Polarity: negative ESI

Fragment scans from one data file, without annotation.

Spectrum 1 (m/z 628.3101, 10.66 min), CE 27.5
#1 78.9590, 40.3
#2 152.9957, 68.8
#3 255.2326, 100.0

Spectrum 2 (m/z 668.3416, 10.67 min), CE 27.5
#1 78.9590, 42.2
#2 152.9958, 61.0
#3 155.0715, 31.1
#4 255.2328, 100.0

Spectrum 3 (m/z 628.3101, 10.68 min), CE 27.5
#1 78.9591, 38.4
#2 115.0400, 21.3
#3 152.9958, 52.8
#4 255.2329, 100.0
#5 391.2265, 28.4
#6 409.2345, 16.4
#7 507.2714, 15.4

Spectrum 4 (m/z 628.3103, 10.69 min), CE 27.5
#1 78.9591, 30.7
#2 115.0402, 25.9
#3 152.9958, 58.8
#4 255.2326, 100.0
#5 391.2270, 24.5
#6 507.2732, 17.0

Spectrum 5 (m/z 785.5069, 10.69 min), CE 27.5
#1 78.9589, 80.4
#2 152.9959, 97.6
#3 255.2330, 82.5
#4 256.2361, 100.0

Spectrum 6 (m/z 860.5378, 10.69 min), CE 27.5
#1 61.9882, 100.0
#2 78.9590, 95.1
#3 241.0124, 71.8
#4 281.2489, 49.0

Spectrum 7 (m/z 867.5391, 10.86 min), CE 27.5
#1 61.9883, 71.3
#2 98.3348, 71.1
#3 152.9960, 67.8
#4 255.2337, 100.0

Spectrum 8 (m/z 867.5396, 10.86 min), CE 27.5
#1 61.9882, 100.0
#2 98.3369, 78.5
#3 152.9955, 74.2

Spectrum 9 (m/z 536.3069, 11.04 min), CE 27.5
#1 61.9882, 100.0
#2 101.0243, 69.9

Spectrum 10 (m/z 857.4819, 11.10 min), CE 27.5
#1 61.9881, 77.1
#2 98.3358, 100.0

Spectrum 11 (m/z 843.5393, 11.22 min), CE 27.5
#1 78.9589, 83.3
#2 98.3350, 100.0

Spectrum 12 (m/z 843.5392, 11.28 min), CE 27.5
#1 61.9883, 88.6
#2 98.3362, 100.0
